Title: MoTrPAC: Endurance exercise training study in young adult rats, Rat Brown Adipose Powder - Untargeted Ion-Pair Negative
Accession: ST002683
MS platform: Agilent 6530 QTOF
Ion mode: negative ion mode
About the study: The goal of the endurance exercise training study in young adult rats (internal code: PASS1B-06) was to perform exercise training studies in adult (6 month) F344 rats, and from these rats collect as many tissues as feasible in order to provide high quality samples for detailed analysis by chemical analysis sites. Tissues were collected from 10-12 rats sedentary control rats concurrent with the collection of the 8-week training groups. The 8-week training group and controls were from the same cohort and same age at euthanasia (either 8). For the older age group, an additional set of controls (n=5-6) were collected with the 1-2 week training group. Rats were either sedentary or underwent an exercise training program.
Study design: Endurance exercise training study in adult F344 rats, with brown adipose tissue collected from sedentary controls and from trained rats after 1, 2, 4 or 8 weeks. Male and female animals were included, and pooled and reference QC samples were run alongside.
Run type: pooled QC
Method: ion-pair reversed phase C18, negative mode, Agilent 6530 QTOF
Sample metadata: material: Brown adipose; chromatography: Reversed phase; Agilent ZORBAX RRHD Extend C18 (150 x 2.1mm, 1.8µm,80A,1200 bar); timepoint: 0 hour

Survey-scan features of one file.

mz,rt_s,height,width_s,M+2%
497.982,320,1.9e3,52,-
679.194,321,8.9e3,7,-
249.978,321,6.5e3,54,-
416.979,321,2.1e3,52,-
611.925,321,2.0e3,43,-
779.121,322,3.4e3,4,-
455.995,322,2.9e3,35,-
415.063,323,5.4e3,5,-
432.984,323,5.2e3,4,-
491.050,323,2.6e3,6,-
445.992,323,2.0e3,4,-
415.979,323,1.9e3,50,-
267.935,324,4.8e3,57,-
189.957,324,4.0e3,49,-
462.926,324,2.4e3,51,-
667.125,324,2.2e3,4,-
681.206,324,2.0e3,9,-
293.017,325,3.1e3,8,-
293.048,326,3.8e3,5,-
375.022,326,3.3e3,7,-
250.973,326,2.6e3,8,-
326.987,326,2.4e3,5,-
135.030,327,8.9e3,9,-
241.012,327,4.1e3,6,-
195.051,327,3.5e3,7,-
247.964,327,3.3e3,8,-
329.967,327,2.0e3,11,-
323.979,327,2.0e3,5,-
447.926,328,3.5e3,14,-
363.921,328,1.9e3,55,-
527.920,329,2.0e3,11,-
487.959,330,1.8e3,9,-
841.247,331,5.2e3,11,30
544.147,332,3.8e3,7,-
546.161,332,2.5e3,7,-
461.985,332,2.4e3,4,-
503.943,332,2.4e3,11,-
421.939,332,1.9e3,6,-
355.041,333,9.5e3,7,-
445.992,333,8.2e3,5,-
371.007,333,7.5e3,5,-
431.029,333,6.0e3,6,-
645.052,333,4.8e3,5,-
385.970,333,4.8e3,6,-
467.974,333,4.5e3,5,-
603.004,333,4.0e3,5,-
865.092,333,3.7e3,5,-
403.981,333,3.5e3,6,-
621.976,333,3.5e3,5,-
859.079,333,3.1e3,4,-
668.989,333,2.7e3,4,-
549.974,333,2.6e3,5,-
481.958,333,2.6e3,5,-
543.960,333,2.3e3,6,-
405.974,333,2.3e3,4,-
651.067,333,2.2e3,5,-
388.979,334,7.8e3,6,-
453.011,334,3.7e3,6,-
386.979,334,2.8e3,6,-
437.045,334,2.8e3,6,-
624.986,334,2.0e3,4,-
560.178,335,5.9e3,12,-
558.163,335,3.9e3,6,-
504.936,335,3.0e3,38,-
214.989,335,2.8e3,4,-
232.976,336,4.8e3,11,-
422.932,336,3.9e3,41,-
517.973,336,3.2e3,7,-
576.172,336,3.0e3,7,-
362.292,336,2.9e3,6,-
465.065,336,2.2e3,5,-
433.178,337,2.8e3,4,-
201.957,337,2.2e3,7,-
202.929,338,2.6e3,11,-
146.046,338,2.6e3,10,-
479.914,338,2.4e3,7,-
363.973,339,6.1e3,11,-
342.924,339,5.6e3,6,-
424.928,339,3.6e3,6,-
100.934,339,3.1e3,14,-
103.921,339,2.4e3,24,-
270.978,339,2.4e3,9,-
288.950,339,2.4e3,9,-
518.886,339,2.1e3,7,-
255.933,339,2.1e3,8,-
370.955,339,2.0e3,8,-
273.943,339,1.9e3,7,-
449.974,340,9.1e3,7,-
595.938,340,7.4e3,5,-
303.953,340,7.3e3,10,22
399.939,340,5.6e3,7,-
175.024,340,4.8e3,5,-
648.199,340,4.3e3,6,-
445.978,340,4.1e3,7,-
402.946,340,4.0e3,6,-
499.951,340,4.0e3,7,-
451.010,340,3.5e3,9,-
384.974,340,3.4e3,6,-
365.036,340,3.3e3,6,-
593.949,340,3.2e3,9,-
352.981,340,3.1e3,9,-
677.939,340,2.5e3,6,-
317.970,340,2.4e3,12,-
598.940,340,2.4e3,6,-
466.978,340,1.9e3,7,-
286.949,340,1.9e3,9,-
433.963,340,1.9e3,6,-
112.988,341,8.7e3,7,-
132.924,341,6.6e3,14,-
369.007,341,5.4e3,6,-
111.009,341,3.3e3,6,-
308.989,341,3.2e3,8,-
324.094,341,2.8e3,6,-
331.000,341,2.7e3,9,-
444.994,341,2.5e3,6,-
181.012,341,2.5e3,8,-
575.938,341,2.4e3,10,-
251.017,341,2.1e3,5,-
431.963,341,2.1e3,6,-
345.962,341,1.9e3,12,-
99.009,342,8.3e3,6,-
115.921,342,4.8e3,12,-
689.017,342,4.4e3,5,-
145.015,342,4.1e3,7,-
57.035,342,3.7e3,7,-
462.032,342,2.3e3,4,-
521.961,342,2.2e3,10,-
434.988,342,2.2e3,8,-
189.004,342,2.1e3,5,-
380.030,343,9.6e3,6,-
496.025,343,8.8e3,7,55
141.017,343,7.1e3,9,-
521.046,343,5.1e3,5,-
589.107,343,4.7e3,5,65
575.021,343,4.7e3,5,-
349.013,343,4.2e3,6,-
312.095,343,3.8e3,5,-
593.031,343,3.7e3,6,-
525.045,343,3.4e3,6,-
464.034,343,3.3e3,6,-
117.929,343,3.0e3,10,-
366.014,343,3.0e3,6,-
669.017,343,2.8e3,6,-
397.032,343,2.8e3,7,-
481.031,343,2.4e3,6,-
509.032,343,2.4e3,6,-
107.037,343,2.1e3,4,-
552.982,343,2.1e3,5,-
85.030,343,2.1e3,7,-
130.945,344,8.1e3,21,-
302.066,344,6.8e3,6,-
399.029,344,5.2e3,7,-
475.010,344,4.6e3,7,-
668.101,344,3.1e3,5,-
124.008,344,2.8e3,9,-
509.965,344,2.5e3,8,-
597.031,344,2.3e3,7,-
437.045,344,2.0e3,6,-
424.080,344,2.0e3,6,-
578.028,344,2.0e3,6,-
481.950,345,4.0e3,9,42
413.001,345,2.4e3,11,-
554.984,345,2.3e3,9,-
639.018,345,2.0e3,6,-
540.019,345,1.9e3,9,-
359.013,345,1.8e3,5,-
374.992,346,2.1e3,10,-
471.105,347,2.4e3,6,-
504.935,347,2.1e3,7,-
398.983,347,1.9e3,9,-
263.994,348,3.1e3,11,-
118.926,349,2.5e3,10,-
211.960,349,2.0e3,9,-
462.924,349,1.9e3,10,-
365.920,350,3.5e3,10,-
367.917,351,1.9e3,6,-
234.977,352,4.9e3,10,-
119.036,352,3.9e3,5,-
321.964,352,2.9e3,6,-
102.977,353,7.6e3,7,-
441.052,353,1.9e3,7,-
344.970,354,9.2e3,4,-
308.099,354,8.2e3,6,-
554.150,354,6.6e3,4,-
437.071,354,3.3e3,5,-
327.048,354,2.9e3,4,-
500.127,354,2.8e3,5,-
455.081,354,2.3e3,4,-
591.178,355,3.0e3,4,-
185.014,355,2.6e3,6,-
209.032,356,1.0e4,8,-
147.030,356,9.5e3,5,-
465.970,356,8.6e3,4,-
447.959,356,6.2e3,4,-
787.839,356,5.0e3,3,-
401.058,356,3.1e3,9,-
296.010,356,2.8e3,8,-
163.025,356,2.8e3,5,-
196.895,356,2.6e3,3,-
57.036,356,2.6e3,7,-
